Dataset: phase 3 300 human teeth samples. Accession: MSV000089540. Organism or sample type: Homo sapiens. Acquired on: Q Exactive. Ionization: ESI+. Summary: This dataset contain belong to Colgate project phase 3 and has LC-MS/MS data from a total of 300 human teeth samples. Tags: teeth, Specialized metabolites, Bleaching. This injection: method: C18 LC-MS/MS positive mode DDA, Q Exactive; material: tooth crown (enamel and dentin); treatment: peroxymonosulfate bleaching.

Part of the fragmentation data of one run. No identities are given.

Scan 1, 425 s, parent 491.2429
491.2419 (100), 463.2125 (30), 473.2330 (9), 476.2155 (9), 282.6876 (7)

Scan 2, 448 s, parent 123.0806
123.0807 (100), 98.0817 (1)
